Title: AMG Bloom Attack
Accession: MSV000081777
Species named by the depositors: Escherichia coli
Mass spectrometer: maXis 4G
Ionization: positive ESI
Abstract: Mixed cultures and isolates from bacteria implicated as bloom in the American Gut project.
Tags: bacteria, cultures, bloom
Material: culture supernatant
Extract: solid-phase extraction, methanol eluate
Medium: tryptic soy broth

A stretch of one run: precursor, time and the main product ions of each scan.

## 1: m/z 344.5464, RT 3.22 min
86.054 [13] 97.018 [10] 110.022 [19] 120.024 [14] 125.054 [11] 129.986 [15] 146.029 [12] 151.008 [14] 153.031 [26] 186.004 [12] 193.081 [60] 209.050 [53] 212.988 [15] 221.062 [55] 222.065 [11] 223.047 [12] 227.000 [22] 234.045 [12] 244.022 [36] 249.045 [100] 250.049 [20] 342.998 [10]

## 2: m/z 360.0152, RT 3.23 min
102.991 [16] 155.001 [35] 156.007 [20] 166.999 [29] 168.003 [40] 181.000 [24] 183.992 [20] 234.990 [15] 254.030 [18] 258.034 [25] 259.002 [17] 270.024 [60] 271.018 [15] 282.021 [39] 298.007 [23] 300.023 [40] 313.980 [16] 314.038 [14] 324.010 [14] 340.998 [20] 358.083 [43] 360.012 [100]

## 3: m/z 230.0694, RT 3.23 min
86.056 [96] 87.061 [9] 99.035 [30] 118.035 [5] 132.041 [100] 133.042 [11] 181.014 [23] 184.087 [5] 185.078 [4]

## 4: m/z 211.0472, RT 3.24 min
80.996 [2] 86.057 [19] 95.040 [2] 98.014 [3] 104.985 [2] 110.025 [2] 136.014 [2] 136.044 [2] 137.008 [2] 138.977 [2] 152.054 [3] 152.991 [3] 153.995 [4] 155.090 [2] 164.031 [4] 166.070 [3] 174.975 [3] 182.040 [2] 183.021 [2] 183.064 [8] 194.025 [2] 211.047 [100]

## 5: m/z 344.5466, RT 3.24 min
86.054 [26] 110.020 [45] 120.027 [22] 138.028 [26] 147.008 [27] 150.003 [28] 153.029 [21] 153.993 [21] 193.083 [64] 209.050 [40] 215.044 [29] 221.062 [74] 222.065 [38] 223.051 [33] 226.996 [30] 229.049 [29] 230.052 [23] 234.046 [23] 243.022 [23] 244.017 [32] 249.047 [100] 250.049 [32]

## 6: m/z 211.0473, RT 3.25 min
86.057 [20] 98.019 [2] 126.023 [1] 130.007 [1] 136.005 [1] 138.064 [4] 140.077 [1] 143.971 [2] 146.026 [1] 148.002 [1] 151.909 [2] 154.001 [5] 155.012 [1] 165.989 [1] 166.037 [2] 174.997 [1] 175.939 [1] 182.020 [1] 183.068 [7] 188.006 [1] 194.030 [2] 211.047 [100]

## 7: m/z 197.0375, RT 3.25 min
86.019 [2] 86.059 [3] 98.015 [8] 100.030 [5] 110.017 [4] 110.973 [3] 113.020 [2] 120.017 [2] 123.001 [4] 124.056 [5] 125.059 [3] 126.069 [3] 148.011 [3] 153.970 [3] 154.005 [12] 154.895 [2] 169.017 [2] 169.058 [10] 170.058 [2] 174.895 [3] 195.250 [4] 197.039 [100]

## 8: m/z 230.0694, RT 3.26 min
85.064 [5] 86.057 [43] 115.028 [6] 119.035 [6] 132.042 [45] 133.042 [6] 142.960 [7] 143.041 [7] 149.054 [7] 152.002 [6] 158.020 [4] 177.983 [6] 180.034 [5] 181.013 [100] 182.015 [10] 184.051 [9] 184.087 [13] 220.997 [10]

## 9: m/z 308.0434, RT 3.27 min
84.051 [6] 104.004 [7] 115.024 [9] 118.008 [7] 118.995 [13] 120.026 [7] 122.985 [11] 136.013 [52] 146.967 [6] 156.035 [7] 164.979 [45] 165.074 [6] 181.998 [100] 183.002 [12] 204.042 [7] 225.965 [6] 233.993 [6] 244.053 [9] 256.956 [6] 262.965 [7] 306.043 [18] 306.115 [7]

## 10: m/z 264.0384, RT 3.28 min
99.034 [7] 120.025 [96] 121.027 [9] 166.010 [100] 167.012 [11]

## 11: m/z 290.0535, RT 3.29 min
86.055 [8] 110.021 [32] 116.018 [17] 137.006 [7] 148.017 [5] 154.992 [3] 159.025 [3] 164.007 [5] 176.007 [3] 178.053 [9] 182.129 [3] 203.991 [4] 218.048 [3] 223.053 [14] 226.927 [3] 247.018 [7] 248.027 [47] 249.031 [4] 251.033 [23] 251.999 [3] 262.072 [6] 290.054 [100]

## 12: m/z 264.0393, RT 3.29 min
99.035 [11] 120.025 [92] 121.029 [5] 166.010 [100] 167.013 [5]

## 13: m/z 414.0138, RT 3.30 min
86.058 [24] 110.021 [34] 130.004 [38] 169.001 [41] 170.019 [42] 182.036 [28] 187.017 [27] 187.983 [100] 227.034 [26] 229.031 [25] 247.027 [36] 255.001 [40] 267.008 [25] 287.028 [25] 298.983 [27] 340.046 [39] 341.049 [28] 342.061 [25] 368.028 [79] 370.032 [31] 371.036 [33] 386.030 [99]

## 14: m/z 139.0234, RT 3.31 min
82.028 [7] 84.984 [7] 94.016 [8] 96.002 [6] 109.027 [16] 111.005 [8] 121.019 [42] 122.020 [12] 139.024 [100]

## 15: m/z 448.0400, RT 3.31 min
86.057 [6] 103.005 [5] 118.031 [5] 120.026 [100] 121.030 [7] 156.011 [5] 168.005 [5] 169.001 [7] 187.984 [5] 206.023 [7] 214.983 [10] 216.005 [9] 217.001 [7] 254.993 [11] 265.034 [5] 374.008 [4] 401.993 [4] 420.001 [13] 421.001 [4]

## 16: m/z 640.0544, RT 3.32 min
116.016 [26] 154.055 [39] 173.988 [18] 183.065 [50] 191.989 [55] 201.971 [12] 211.047 [58] 219.973 [66] 229.048 [20] 263.022 [20] 281.065 [22] 287.019 [100] 288.023 [34] 315.006 [37] 316.012 [10] 326.061 [65] 327.058 [26] 360.029 [58] 361.029 [15] 412.008 [54] 413.005 [10] 525.038 [14]

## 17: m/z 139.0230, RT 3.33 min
81.003 [8] 92.995 [4] 94.020 [5] 95.039 [12] 96.038 [6] 98.027 [5] 101.898 [5] 107.011 [6] 108.017 [5] 109.030 [6] 111.033 [3] 121.019 [59] 122.009 [7] 122.878 [6] 139.023 [100]

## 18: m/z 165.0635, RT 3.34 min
82.029 [69] 82.927 [11] 84.920 [13] 96.038 [30] 97.040 [12] 97.067 [18] 102.922 [12] 110.990 [14] 111.064 [100] 116.908 [13] 120.026 [48] 123.044 [13] 124.034 [34] 125.017 [24] 135.978 [16] 138.016 [15] 138.065 [95] 141.008 [15] 155.959 [14] 161.996 [12] 163.013 [13] 165.066 [27]

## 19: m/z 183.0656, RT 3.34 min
80.013 [80] 82.027 [16] 94.023 [25] 101.904 [16] 111.896 [19] 115.984 [21] 125.994 [37] 136.016 [24] 136.050 [100] 137.070 [20] 138.061 [16] 140.041 [14] 142.891 [16] 148.908 [19] 155.047 [37] 157.061 [19] 158.834 [19] 159.892 [28] 165.031 [14] 179.910 [14] 180.998 [19] 183.068 [30]

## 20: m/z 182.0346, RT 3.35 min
76.014 [7] 80.013 [26] 96.930 [6] 103.982 [10] 112.918 [6] 114.999 [7] 116.993 [9] 123.037 [6] 131.922 [6] 136.015 [15] 136.050 [37] 137.060 [6] 138.029 [6] 140.887 [6] 153.072 [8] 155.947 [6] 156.069 [8] 159.890 [6] 163.997 [7] 165.076 [6] 170.900 [9] 182.033 [100]

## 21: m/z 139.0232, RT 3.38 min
95.018 [4] 108.016 [3] 109.025 [21] 120.982 [4] 121.005 [5] 121.022 [33] 122.004 [4] 122.022 [4] 123.000 [4] 125.983 [4] 139.024 [100]

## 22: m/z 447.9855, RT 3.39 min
106.999 [23] 116.018 [62] 120.028 [35] 130.005 [57] 136.015 [26] 156.012 [21] 158.028 [28] 169.002 [22] 170.016 [41] 183.008 [22] 206.025 [32] 207.025 [43] 215.038 [26] 216.005 [40] 216.999 [43] 220.994 [24] 229.051 [29] 316.954 [21] 401.998 [51] 420.004 [86] 421.004 [24] 447.982 [100]

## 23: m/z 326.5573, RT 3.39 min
84.008 [10] 86.056 [31] 130.009 [12] 147.011 [30] 157.013 [10] 169.025 [15] 169.058 [17] 185.079 [35] 190.985 [12] 196.023 [15] 199.977 [20] 203.898 [11] 213.065 [11] 226.996 [14] 238.001 [12] 244.019 [100] 245.020 [12] 248.028 [10] 270.953 [10] 284.703 [14] 306.945 [11] 317.013 [12]

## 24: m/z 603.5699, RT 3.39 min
86.057 [15] 120.026 [34] 136.015 [87] 137.016 [16] 154.053 [55] 155.009 [32] 183.066 [15] 212.987 [13] 217.034 [29] 227.007 [21] 230.011 [100] 245.018 [14] 281.057 [14] 337.073 [33] 342.029 [20] 344.027 [72] 365.055 [33] 455.066 [13] 472.033 [14] 583.055 [34] 584.058 [15] 594.052 [19]

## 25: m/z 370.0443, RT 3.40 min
86.057 [15] 132.044 [10] 159.979 [6] 177.981 [38] 183.064 [16] 187.958 [9] 205.963 [30] 206.966 [4] 211.053 [9] 229.051 [62] 230.053 [12] 273.012 [100] 274.014 [16] 300.996 [60] 301.993 [14]

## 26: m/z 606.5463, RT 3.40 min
86.056 [9] 116.015 [9] 120.025 [19] 136.015 [59] 154.051 [10] 155.011 [20] 195.025 [11] 217.040 [16] 218.036 [9] 223.046 [11] 226.998 [22] 230.009 [100] 231.010 [9] 326.028 [12] 337.071 [17] 344.029 [44] 365.053 [38] 399.020 [9] 472.028 [14] 583.066 [11] 584.062 [11] 604.022 [12]

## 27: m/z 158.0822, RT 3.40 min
102.047 [16] 116.054 [6] 131.029 [4] 158.082 [100]

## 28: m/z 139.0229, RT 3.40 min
78.982 [7] 81.010 [5] 108.019 [7] 109.027 [5] 111.040 [8] 121.021 [36] 122.014 [13] 122.034 [5] 139.023 [100]

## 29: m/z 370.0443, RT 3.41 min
86.058 [17] 159.980 [12] 177.980 [48] 178.984 [6] 183.067 [13] 187.959 [5] 205.961 [25] 206.961 [5] 211.046 [9] 229.052 [73] 230.055 [5] 273.012 [100] 274.014 [15] 300.994 [67] 301.998 [6]

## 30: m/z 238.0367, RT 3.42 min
94.021 [3] 99.904 [3] 107.026 [5] 109.018 [14] 109.050 [5] 122.040 [6] 136.053 [11] 145.018 [3] 147.035 [3] 148.009 [4] 161.980 [3] 178.043 [68] 179.043 [10] 180.050 [3] 222.987 [3] 238.037 [100]

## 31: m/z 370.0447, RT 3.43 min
86.057 [17] 110.021 [4] 131.994 [4] 132.982 [5] 159.978 [9] 177.981 [62] 178.984 [5] 183.067 [18] 187.960 [6] 193.046 [4] 204.980 [5] 205.963 [39] 206.968 [10] 211.051 [8] 229.051 [91] 230.057 [10] 256.013 [4] 273.011 [100] 274.016 [20] 300.995 [95] 301.998 [16] 323.048 [8]

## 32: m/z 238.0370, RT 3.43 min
95.998 [5] 108.029 [5] 121.039 [9] 134.040 [5] 136.049 [10] 137.037 [5] 162.014 [4] 178.041 [100] 179.046 [21] 196.992 [5] 219.057 [4] 221.058 [4] 238.038 [84]

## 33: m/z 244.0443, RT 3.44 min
85.027 [79] 86.058 [100] 90.019 [20] 98.022 [15] 113.008 [76] 114.011 [23] 120.026 [78] 121.028 [17] 124.031 [18] 130.029 [14] 132.043 [62] 141.042 [16] 154.010 [17] 171.026 [14] 179.939 [21] 181.016 [27] 183.100 [19] 198.062 [30] 203.004 [24] 203.955 [22] 237.867 [25] 244.043 [35]

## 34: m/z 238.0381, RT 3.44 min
74.894 [8] 86.060 [6] 94.021 [8] 108.033 [10] 109.015 [7] 116.995 [6] 136.056 [14] 137.034 [14] 144.023 [5] 148.010 [12] 176.931 [8] 177.079 [8] 178.043 [96] 179.044 [15] 195.077 [12] 208.004 [7] 210.000 [6] 214.996 [7] 226.837 [6] 234.896 [5] 238.038 [100]

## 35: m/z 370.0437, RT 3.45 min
86.058 [10] 156.014 [9] 159.983 [9] 168.044 [7] 172.042 [8] 177.979 [25] 183.063 [11] 197.022 [10] 205.962 [24] 212.062 [8] 229.050 [55] 248.837 [7] 253.991 [8] 273.013 [100] 273.265 [8] 274.015 [22] 279.852 [8] 300.949 [9] 300.996 [72] 301.997 [11] 368.044 [8] 370.045 [8]

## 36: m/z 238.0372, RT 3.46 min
109.016 [4] 119.030 [5] 120.025 [4] 121.031 [6] 136.050 [14] 148.012 [8] 166.010 [5] 178.044 [84] 179.044 [6] 238.038 [100]

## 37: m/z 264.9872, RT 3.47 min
134.038 [5] 144.018 [10] 151.034 [9] 159.043 [8] 172.052 [8] 192.995 [7] 206.983 [5] 211.019 [5] 211.914 [7] 216.959 [5] 219.041 [5] 220.028 [7] 225.957 [7] 240.928 [5] 250.015 [8] 252.992 [8] 253.019 [10] 263.036 [7] 264.987 [100]

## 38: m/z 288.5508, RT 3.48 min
86.060 [15] 110.022 [100] 116.016 [38] 117.016 [8] 130.987 [7] 136.028 [8] 158.022 [6] 159.969 [6] 165.041 [6] 169.032 [6] 177.005 [6] 178.059 [10] 179.975 [6] 208.000 [6] 223.056 [25] 242.043 [14] 245.053 [6] 245.994 [6] 247.893 [7] 247.988 [9] 251.038 [40] 259.852 [8]

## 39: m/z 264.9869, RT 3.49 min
96.021 [13] 113.011 [11] 117.016 [8] 120.028 [10] 126.950 [8] 135.031 [7] 147.036 [13] 148.029 [9] 164.055 [7] 165.990 [12] 166.007 [9] 174.922 [10] 187.995 [8] 198.037 [11] 205.041 [9] 218.000 [6] 220.097 [8] 222.983 [6] 234.983 [8] 238.060 [6] 253.815 [8] 264.984 [100]

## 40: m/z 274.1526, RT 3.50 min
102.045 [2] 104.003 [9] 106.037 [5] 120.009 [6] 126.003 [2] 127.052 [3] 129.011 [2] 129.995 [2] 131.028 [2] 132.973 [5] 149.994 [17] 157.998 [2] 172.004 [3] 186.007 [3] 225.015 [3] 228.033 [13] 228.061 [4] 233.022 [3] 247.891 [2] 256.158 [4] 261.028 [2] 274.153 [100]

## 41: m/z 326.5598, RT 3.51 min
86.057 [40] 105.024 [14] 107.039 [16] 119.013 [16] 120.031 [14] 129.993 [25] 146.990 [23] 147.012 [18] 165.984 [20] 169.058 [16] 185.081 [94] 197.040 [21] 207.063 [17] 211.053 [16] 213.071 [33] 227.005 [17] 244.024 [100] 245.021 [21] 282.088 [20] 292.282 [15] 302.954 [18] 320.990 [22]

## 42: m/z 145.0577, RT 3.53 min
75.010 [9] 81.035 [13] 83.011 [23] 83.051 [6] 84.920 [27] 85.000 [7] 87.005 [10] 88.996 [9] 89.020 [100] 91.010 [10] 98.054 [9] 101.015 [17] 103.030 [44] 107.023 [17] 109.050 [13] 118.011 [30] 121.913 [15] 121.970 [11] 123.912 [18] 125.041 [9] 134.000 [7] 145.057 [94]

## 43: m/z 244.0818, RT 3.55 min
84.925 [14] 113.012 [11] 118.034 [100] 120.022 [29] 127.057 [10] 144.003 [15] 154.005 [18] 158.001 [10] 167.116 [10] 183.085 [9] 196.098 [8] 198.035 [13] 202.882 [9] 202.977 [12] 209.990 [14] 215.019 [21] 216.033 [10] 217.039 [13] 224.027 [18] 228.975 [16] 236.988 [9] 240.988 [10]

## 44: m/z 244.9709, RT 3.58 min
82.031 [5] 84.974 [7] 86.043 [7] 100.979 [3] 105.024 [8] 115.910 [4] 118.033 [7] 120.028 [6] 124.031 [7] 127.054 [4] 131.000 [4] 154.003 [10] 156.010 [5] 156.962 [4] 167.882 [4] 167.910 [5] 179.944 [5] 203.930 [4] 217.037 [8] 233.030 [5] 236.996 [4] 244.970 [100]

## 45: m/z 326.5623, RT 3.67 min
115.037 [12] 128.047 [13] 129.995 [12] 141.989 [11] 147.011 [12] 147.048 [15] 148.012 [15] 154.877 [13] 169.064 [14] 178.862 [13] 183.071 [11] 185.084 [75] 186.085 [23] 202.062 [12] 213.025 [15] 224.920 [12] 224.947 [16] 227.002 [18] 244.026 [100] 253.018 [11] 305.905 [13] 316.986 [12]

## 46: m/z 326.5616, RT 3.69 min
86.060 [21] 101.027 [15] 134.039 [13] 147.015 [31] 169.054 [17] 177.998 [15] 183.063 [12] 185.082 [55] 196.055 [14] 197.058 [16] 198.044 [21] 211.057 [12] 227.006 [19] 230.055 [13] 232.060 [14] 232.996 [16] 244.023 [100] 245.022 [15] 267.058 [13] 294.056 [18] 310.086 [32] 311.038 [15]

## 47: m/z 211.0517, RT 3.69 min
84.912 [1] 84.926 [2] 86.058 [18] 98.015 [3] 99.011 [1] 107.995 [2] 113.024 [2] 121.044 [2] 136.996 [1] 138.063 [3] 141.041 [1] 154.009 [2] 155.087 [6] 165.072 [2] 166.948 [2] 167.991 [3] 181.986 [2] 183.069 [6] 185.075 [2] 186.996 [2] 208.962 [2] 211.052 [100]

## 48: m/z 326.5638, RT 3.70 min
83.052 [14] 84.003 [12] 86.059 [41] 115.037 [12] 132.027 [14] 147.012 [28] 147.048 [16] 166.052 [13] 169.060 [26] 174.934 [13] 177.940 [13] 182.013 [11] 182.971 [11] 185.090 [21] 197.048 [20] 213.066 [22] 215.047 [13] 228.008 [26] 244.023 [100] 268.843 [15] 301.917 [13] 310.070 [23]

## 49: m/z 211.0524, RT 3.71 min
83.048 [1] 86.059 [12] 86.919 [1] 87.063 [2] 98.017 [8] 111.989 [1] 114.040 [6] 115.044 [2] 122.039 [1] 138.069 [4] 139.077 [2] 151.043 [1] 152.998 [2] 154.004 [8] 155.088 [3] 155.966 [2] 168.006 [1] 183.030 [1] 183.068 [12] 186.992 [1] 200.960 [2] 211.053 [100]

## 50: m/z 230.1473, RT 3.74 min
86.057 [4] 91.016 [3] 101.017 [4] 105.921 [5] 114.007 [4] 119.041 [6] 125.014 [3] 140.047 [5] 155.902 [4] 159.997 [5] 165.046 [4] 170.997 [3] 181.017 [22] 182.023 [10] 182.896 [3] 188.993 [4] 210.977 [4] 211.015 [3] 213.149 [7] 213.988 [6] 220.064 [5] 230.147 [100]

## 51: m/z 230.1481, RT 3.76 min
99.001 [6] 119.036 [10] 120.040 [4] 125.017 [11] 151.041 [4] 153.039 [4] 176.024 [3] 181.017 [15] 181.856 [4] 183.007 [4] 183.071 [5] 185.963 [5] 189.015 [2] 189.955 [3] 198.056 [6] 198.935 [4] 206.012 [5] 217.984 [3] 230.147 [100]

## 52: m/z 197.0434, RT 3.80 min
86.054 [2] 94.020 [2] 98.020 [4] 100.028 [2] 110.024 [1] 124.057 [9] 133.865 [2] 136.871 [2] 138.014 [2] 138.055 [2] 143.058 [1] 152.048 [3] 152.994 [1] 154.004 [7] 167.022 [3] 167.045 [2] 169.062 [12] 169.085 [7] 172.905 [3] 174.885 [2] 186.927 [2] 197.043 [100]

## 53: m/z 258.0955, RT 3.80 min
86.060 [58] 107.000 [5] 109.052 [8] 120.026 [7] 127.057 [27] 132.046 [100] 133.048 [5] 144.989 [6] 166.915 [4] 167.910 [4] 182.918 [4] 204.869 [4] 212.974 [4] 236.019 [5] 237.011 [5] 240.045 [6] 240.087 [4] 247.968 [4] 258.097 [6]

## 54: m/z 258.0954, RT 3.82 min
86.060 [100] 87.061 [5] 107.000 [4] 127.057 [23] 132.045 [90] 133.047 [12] 136.017 [5] 148.982 [5] 150.047 [5] 182.892 [4] 212.110 [7] 234.026 [4]

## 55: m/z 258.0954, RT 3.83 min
86.058 [54] 87.060 [6] 127.055 [15] 132.044 [100] 133.046 [20] 136.014 [4] 212.111 [7]

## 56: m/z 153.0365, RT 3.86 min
80.013 [8] 83.024 [18] 85.039 [12] 105.021 [5] 110.966 [14] 122.034 [11] 123.036 [11] 128.982 [11] 135.024 [10] 135.954 [10] 137.006 [8] 139.039 [16] 153.038 [100]

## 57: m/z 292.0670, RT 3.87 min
120.029 [100] 121.032 [8] 127.052 [5] 166.016 [86] 167.018 [18] 234.030 [5]

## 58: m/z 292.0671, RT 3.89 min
83.029 [11] 86.058 [8] 104.996 [11] 107.012 [25] 116.018 [10] 117.026 [12] 118.037 [10] 120.030 [54] 121.031 [10] 125.042 [12] 128.043 [9] 130.017 [11] 166.016 [100] 167.018 [9] 171.949 [8] 182.000 [9] 202.014 [10] 211.052 [9] 220.020 [9] 229.930 [12] 246.977 [10] 250.048 [9]

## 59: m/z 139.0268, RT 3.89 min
109.031 [11] 110.033 [9] 110.044 [11] 111.032 [11] 115.949 [8] 121.026 [86] 122.002 [9] 128.896 [8] 139.024 [100]

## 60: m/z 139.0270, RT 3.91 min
80.017 [10] 80.915 [14] 83.022 [12] 109.028 [18] 119.994 [10] 121.019 [63] 122.012 [5] 122.029 [11] 139.027 [100]
